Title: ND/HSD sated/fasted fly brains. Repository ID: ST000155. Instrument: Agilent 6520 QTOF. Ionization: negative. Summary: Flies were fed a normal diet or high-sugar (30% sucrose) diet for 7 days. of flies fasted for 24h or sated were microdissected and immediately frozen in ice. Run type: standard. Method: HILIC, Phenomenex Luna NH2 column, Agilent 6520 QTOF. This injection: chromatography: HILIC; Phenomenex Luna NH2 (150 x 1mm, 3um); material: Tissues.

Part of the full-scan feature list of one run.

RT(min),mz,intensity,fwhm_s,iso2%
0.46,270.882,1.4e3,13,-
0.54,208.071,1.6e3,59,-
0.61,176.046,2.2e3,16,-
0.86,288.909,2.4e3,77,-
1.07,193.053,1.4e3,30,-
1.14,210.925,2.2e3,7,-
1.16,292.891,2.5e3,54,-
1.19,285.100,2.3e3,93,-
1.26,210.927,2.7e3,29,-
1.46,208.072,1.6e3,9,-
1.64,623.573,1.9e3,11,-
1.67,157.122,3.6e3,14,-
1.67,595.542,1.3e3,11,-
1.69,242.176,4.4e3,10,-
1.69,563.553,1.4e3,11,-
1.71,336.327,2.6e4,10,5
1.71,426.359,1.8e4,9,7
1.71,396.348,4.8e3,10,-
1.71,356.332,1.7e3,10,-
1.71,308.295,1.3e3,9,-
1.72,366.337,6.1e3,9,-
1.72,402.313,4.6e3,10,-
1.72,412.344,1.4e3,8,-
1.74,59.015,6.4e3,11,-
1.81,208.070,1.5e3,26,-
1.84,247.042,4.6e3,13,-
1.86,325.019,2.3e3,13,-
1.86,288.908,1.7e3,9,-
1.87,286.911,3.9e3,20,-
1.87,193.052,1.3e3,23,-
1.89,249.035,2.2e3,13,-
1.92,232.924,7.1e3,26,-
1.92,288.909,1.8e3,19,-
1.94,310.901,1.4e3,22,-
2.02,601.528,1.4e3,35,-
2.04,627.558,2.1e3,27,-
2.07,404.308,2.4e3,28,-
2.07,403.316,1.3e3,30,-
2.09,571.497,2.0e3,28,-
2.11,210.925,1.5e3,22,-
2.12,599.528,3.6e3,30,-
2.12,585.342,1.9e3,24,-
2.14,427.360,3.4e3,15,-
2.16,428.349,1.3e3,34,-
2.17,366.337,7.0e3,29,-
2.17,308.295,3.1e3,20,-
2.17,210.920,1.4e3,13,-
2.17,535.519,1.3e3,20,-
2.19,336.327,5.6e4,21,4
2.19,356.332,3.7e3,22,-
2.22,150.934,2.2e3,13,-
2.22,563.551,2.0e3,21,-
2.22,152.930,1.3e3,25,-
2.46,173.957,3.0e3,14,-
2.46,168.962,1.8e3,12,-
2.46,283.264,1.6e3,42,-
2.46,253.020,1.3e3,14,-
2.47,154.947,1.9e4,14,-
2.47,352.856,2.3e3,14,-
2.47,156.945,1.9e3,16,-
2.49,292.891,6.4e3,12,-
2.51,966.997,4.7e4,17,-
2.51,999.922,1.7e4,20,98
2.51,982.993,1.3e4,19,4
2.51,957.969,1.0e4,18,-
2.51,956.975,6.2e3,18,-
2.51,1016.987,4.7e3,16,-
2.51,186.973,4.4e3,13,10
2.51,310.901,3.1e3,12,-
2.51,155.947,2.2e3,13,-
2.51,727.993,1.8e3,17,-
2.51,1031.979,1.6e3,24,-
2.52,172.957,2.7e4,14,-
2.52,136.936,4.6e3,14,-
2.52,370.868,2.8e3,12,-
2.54,352.859,2.3e3,12,-
2.54,174.955,2.1e3,14,-
2.56,955.971,2.8e4,19,-
2.56,996.011,2.2e4,19,-
2.56,1015.984,1.8e4,18,-
2.56,968.000,9.1e3,17,3
2.56,1033.988,7.7e3,24,-
2.56,1017.982,1.8e3,19,-
2.57,966.001,3.9e4,18,-
2.57,958.971,2.3e3,17,-
2.57,691.976,1.6e3,24,-
2.59,285.047,1.6e3,13,-
2.59,336.897,1.5e3,17,-
2.59,205.160,1.4e3,32,-
2.61,208.097,1.0e4,5,-
2.61,233.155,5.0e3,7,-
2.61,235.181,4.0e3,6,-
2.62,233.153,9.1e3,6,-
2.62,362.290,1.5e3,5,-
2.71,288.907,1.7e3,5,-
2.72,210.923,1.5e3,6,-
2.81,270.882,1.5e3,50,-
2.81,120.036,1.4e3,3,-
2.81,143.107,1.3e3,24,-
2.82,248.971,4.1e3,10,-
2.86,247.040,1.5e3,7,-
2.86,249.025,1.3e3,7,-
2.87,283.263,1.5e3,10,-
3.06,193.055,1.4e3,35,-
3.29,288.909,2.0e3,87,-
3.31,210.924,2.5e3,49,-
3.31,193.053,1.5e3,29,-
3.31,155.946,1.3e3,12,-
3.47,249.029,1.3e3,11,-
3.81,174.956,1.7e3,18,-
3.82,176.045,2.0e3,23,-
3.82,335.225,1.7e3,11,-
3.84,421.226,9.9e3,13,9
3.84,351.220,2.9e3,12,-
3.84,395.246,2.4e3,11,-
3.84,465.303,1.8e3,12,-
3.84,439.272,1.8e3,14,-
3.84,193.053,1.5e3,14,-
3.86,208.071,1.5e3,23,-
3.87,321.209,2.9e3,13,-
3.89,249.025,1.5e3,16,-
3.89,483.301,1.3e3,12,-
3.91,337.206,3.1e3,14,-
3.94,415.186,2.4e3,10,-
3.94,285.046,1.4e3,20,-
3.96,119.036,1.1e4,14,-
3.96,245.043,4.6e3,55,88
3.96,307.195,4.1e3,13,-
3.96,381.232,2.8e3,13,-
3.96,425.257,1.8e3,15,-
3.97,248.972,4.9e3,14,-
3.97,249.029,1.6e3,13,-
3.97,377.236,1.3e3,14,-
3.99,323.190,1.5e3,17,-
4.06,293.179,7.6e3,15,9
4.07,367.217,1.4e3,17,-
4.12,309.175,2.5e3,17,-
4.14,353.202,1.8e3,13,-
4.16,349.205,2.8e3,16,-
4.19,279.163,2.8e3,14,-
4.19,653.300,1.8e3,20,-
4.25,339.199,3.9e3,15,-
4.25,283.070,1.3e3,9,-
4.30,265.148,8.3e3,14,7
4.34,367.358,2.1e3,16,-
4.39,325.184,1.2e4,18,7
4.54,339.326,1.5e3,19,-
4.55,311.168,1.1e4,16,8
4.57,248.972,4.4e3,21,-
4.57,249.028,1.7e3,26,-
4.57,208.069,1.5e3,15,-
4.57,233.924,1.3e3,47,-
4.59,234.921,1.5e3,27,-
4.59,209.067,1.5e3,76,-
4.60,247.042,3.4e3,124,-
4.60,173.957,1.6e3,49,-
4.70,297.153,4.7e3,19,10
4.70,176.045,1.9e3,41,-
4.80,311.294,2.6e3,24,-
4.89,285.100,2.6e3,133,-
4.89,249.032,1.4e3,25,-
5.04,1030.011,1.5e3,7,-
5.05,805.985,3.5e4,5,3
5.05,1040.037,2.2e4,5,6
5.05,691.973,2.7e3,5,-
5.05,794.010,1.7e3,5,-
5.05,261.057,1.6e3,8,-
5.05,1031.983,1.3e3,4,-
5.07,283.264,7.7e4,22,3
5.10,379.252,2.9e3,21,18
5.20,281.248,3.5e3,20,-
5.20,193.054,1.4e3,68,-
5.22,251.095,3.5e3,20,-
5.27,270.883,1.3e3,20,-
5.29,269.248,4.7e3,21,-
5.34,292.891,2.7e3,49,-
5.34,210.927,2.4e3,13,-
5.34,249.033,1.6e3,9,-
5.40,310.901,1.6e3,36,-
5.40,155.946,1.3e3,21,-
5.42,173.956,1.7e3,12,-
5.44,136.936,2.5e3,45,-
5.44,351.220,2.4e3,21,-
5.44,233.923,1.6e3,60,-
5.45,288.909,2.3e3,105,-
5.47,255.232,7.3e4,22,2
5.47,208.934,4.8e3,60,-
5.49,210.925,2.7e3,40,-
5.49,173.957,1.9e3,41,-
5.49,253.216,1.7e3,22,-
5.50,208.071,1.6e3,76,-
5.52,174.955,1.7e3,31,-
5.52,257.237,1.6e3,16,-
5.54,171.136,1.5e3,21,-
5.55,248.972,4.4e3,20,-
5.55,157.122,2.5e3,37,-
5.55,176.045,2.0e3,76,-
5.55,270.880,1.4e3,21,-
5.57,364.888,1.3e3,40,-
5.77,241.217,5.1e3,33,-
6.00,227.201,9.2e3,38,-
6.00,313.217,3.7e3,37,-
6.14,303.230,2.1e3,8,-
6.15,301.217,1.4e3,26,-
6.22,303.233,1.9e3,33,-
6.50,213.185,1.4e3,44,-
6.54,249.027,1.4e3,6,-
6.55,301.214,1.5e3,15,-
6.72,299.202,5.7e3,35,-
6.80,300.204,1.5e3,32,-
6.82,285.099,2.7e3,184,-
6.84,249.032,1.7e3,5,-
7.02,199.170,4.2e3,31,-
7.02,310.901,1.6e3,82,-
7.04,175.043,1.6e4,258,-
7.04,207.069,1.1e4,422,-
7.04,248.972,6.0e3,51,-
7.04,249.031,1.9e3,27,-
7.04,143.107,1.5e3,48,-
7.04,192.903,1.3e3,67,-
7.05,119.036,1.2e4,92,-
7.05,136.936,2.7e3,86,-
7.07,173.957,2.0e3,92,-
7.07,174.955,1.8e3,40,-
7.12,193.053,1.8e3,46,-
7.14,208.934,4.4e3,92,-
7.25,174.957,1.6e3,6,-
7.50,249.031,1.5e3,9,-
7.65,174.955,1.5e3,42,-
7.67,234.922,1.4e3,93,-
7.75,176.045,2.3e3,88,-
7.75,208.070,1.8e3,93,-
7.79,270.881,1.5e3,65,-
7.80,247.042,3.1e3,50,-
7.80,249.028,1.8e3,18,-
7.82,210.926,2.9e3,62,-
7.82,233.923,1.5e3,38,-
7.82,192.900,1.4e3,13,-
7.84,232.924,8.5e3,169,-
7.94,249.027,1.5e3,20,-
8.05,171.139,2.8e3,21,-
8.19,283.262,1.5e3,14,-
8.45,249.028,1.4e3,5,-
8.55,157.124,5.5e3,13,-
8.57,210.927,1.8e3,13,-
8.57,193.054,1.7e3,83,-
8.74,364.889,1.4e3,57,-
8.79,288.909,2.2e3,61,-
8.79,208.072,1.4e3,21,-
8.80,286.911,4.4e3,161,-
8.85,143.108,3.1e3,14,-
8.85,233.923,1.6e3,26,-
8.87,249.031,1.4e3,14,-
8.87,310.901,1.4e3,25,-
8.94,110.975,2.2e3,10,-
8.95,292.891,2.6e3,21,-
9.02,210.926,1.6e3,8,-
9.22,313.928,1.5e3,13,-
9.24,210.917,1.7e3,8,-
9.44,248.973,3.4e3,11,-
9.44,174.956,1.6e3,17,-
9.49,210.926,1.7e3,10,-
9.50,210.923,1.8e3,19,-
9.50,132.936,1.5e3,17,-
9.54,233.924,1.4e3,23,-
9.69,285.100,2.0e3,78,-
9.69,210.921,1.9e3,8,-
9.70,248.972,3.6e3,9,-
9.70,210.925,1.5e3,8,-
9.72,286.911,4.5e3,121,-
9.72,310.901,1.8e3,99,-
9.72,233.924,1.5e3,67,-
9.72,174.956,1.5e3,48,-
9.74,283.264,2.3e3,28,-
9.74,691.974,1.7e3,12,-
9.87,210.922,2.2e3,15,-
9.89,247.042,2.7e3,157,-
9.89,364.889,1.7e3,117,-
9.94,208.934,3.4e3,68,-
9.94,292.891,2.2e3,137,-
9.94,288.909,2.1e3,117,-
9.94,249.031,1.6e3,36,-
9.94,59.015,1.4e3,18,-
10.04,242.176,5.5e3,14,-
10.27,136.937,1.9e3,51,-
10.30,157.123,1.6e3,58,-
10.37,210.923,1.7e3,68,-
10.40,173.957,1.9e3,39,-
10.45,325.019,1.5e3,48,-
10.59,285.100,1.3e3,23,-
11.20,210.923,1.6e3,44,-
11.79,248.973,1.7e3,37,-
11.82,119.036,8.1e3,6,-
12.12,248.972,3.2e3,21,-
12.15,174.952,1.7e3,10,-
12.15,1002.923,1.5e3,109,-
12.24,119.036,7.1e3,16,-
12.24,204.912,1.3e3,40,-
12.25,194.939,2.2e3,56,-
12.37,247.045,1.5e3,18,-
12.39,138.941,1.3e3,41,-
12.57,141.016,6.4e3,47,-
12.57,59.015,3.1e3,21,-
12.57,116.963,2.8e3,58,-
12.57,122.967,1.5e3,15,-
12.57,98.952,1.3e3,26,-
12.59,176.982,3.5e3,56,-
12.59,208.932,1.6e3,9,-
12.69,128.035,1.7e3,12,-
12.69,174.953,1.5e3,13,-
12.75,254.959,1.4e3,69,-
12.94,157.123,1.9e3,95,-
12.99,283.263,1.5e3,60,-
13.17,208.932,1.6e3,10,-
13.19,255.230,1.9e3,9,-
13.27,174.955,2.0e3,45,-
13.29,234.924,1.4e3,11,-
13.32,173.957,2.2e3,45,-
13.32,288.908,1.7e3,30,-
13.39,210.919,2.1e3,39,-
13.44,233.924,1.5e3,77,-
14.00,352.858,1.3e3,21,-
14.07,176.983,1.6e3,31,-
14.10,270.879,1.4e3,20,-
14.12,119.036,6.5e3,37,-
14.12,247.042,2.4e3,214,-
14.12,176.045,1.4e3,84,-
14.14,156.987,1.4e3,7,-
14.35,156.988,1.4e3,19,-
14.37,255.233,2.0e3,122,-
14.39,155.947,1.9e3,116,-
14.40,248.972,2.4e3,59,-
14.45,210.919,3.1e3,32,-
14.45,194.938,1.4e3,48,-
14.90,132.936,3.1e3,125,-
14.95,192.902,2.1e3,82,-
14.99,247.040,1.7e3,10,-
15.14,136.936,4.4e3,122,-
15.14,210.919,2.8e3,72,-
15.14,956.978,1.5e3,10,-
15.15,370.867,1.4e3,96,-
15.17,270.882,1.4e3,7,-
15.20,114.926,1.4e3,107,-
15.25,247.039,1.7e3,11,-
15.29,156.945,1.6e3,81,-
15.37,192.903,1.6e3,30,-
15.49,157.123,1.4e3,117,-
15.72,288.908,2.5e3,121,-
15.89,805.986,4.3e4,4,3
15.89,1040.039,1.2e4,4,-
15.89,119.036,1.2e4,4,-
15.89,691.974,2.8e3,8,-
15.89,794.007,1.8e3,12,-
15.89,1030.012,1.4e3,9,-
15.95,578.009,2.5e3,12,-
15.99,540.053,1.2e4,13,5
15.99,662.101,8.0e3,13,8
16.09,156.944,1.9e3,16,-
16.14,214.914,1.4e3,55,-
16.15,210.922,2.3e3,29,-
16.15,248.971,1.7e3,20,-
16.15,1002.922,1.5e3,175,-
16.19,336.898,1.8e3,37,-
16.34,805.986,5.0e4,4,3
16.34,1040.040,1.2e4,4,-
16.34,119.036,1.2e4,4,-
16.34,705.992,4.9e3,4,-
16.34,691.978,3.0e3,6,-
16.34,1030.012,1.4e3,65,-
16.69,136.937,5.7e3,25,-
16.69,210.923,2.5e3,40,-
16.70,174.956,3.0e3,19,-
16.70,156.946,1.9e3,20,-
16.70,274.878,1.6e3,6,-
16.70,214.912,1.6e3,9,-
16.74,325.018,1.5e3,108,-
16.75,364.888,2.6e3,24,-
16.75,214.916,1.7e3,11,-
17.04,312.902,1.4e3,12,-
17.05,172.958,3.1e4,304,-
17.05,154.947,1.9e4,188,-
17.05,233.924,4.2e3,62,-
17.05,248.972,2.3e3,7,-
17.05,294.889,2.2e3,57,-
17.05,155.947,2.1e3,36,-
17.19,157.123,1.3e3,42,-
17.30,210.928,2.6e3,18,-
17.34,210.926,2.6e3,56,-
17.34,194.906,1.4e3,36,-
17.35,258.921,2.0e3,77,-
17.35,312.901,1.4e3,34,-
17.39,196.904,1.4e3,74,-
17.40,248.971,1.5e3,18,-
17.42,311.904,1.5e3,11,-
17.67,255.233,1.3e3,67,-
17.95,312.899,1.4e3,24,-
18.32,312.902,1.6e3,34,-
18.34,232.925,3.0e4,117,-
18.34,364.889,6.1e3,70,-
18.34,370.869,4.5e3,124,-
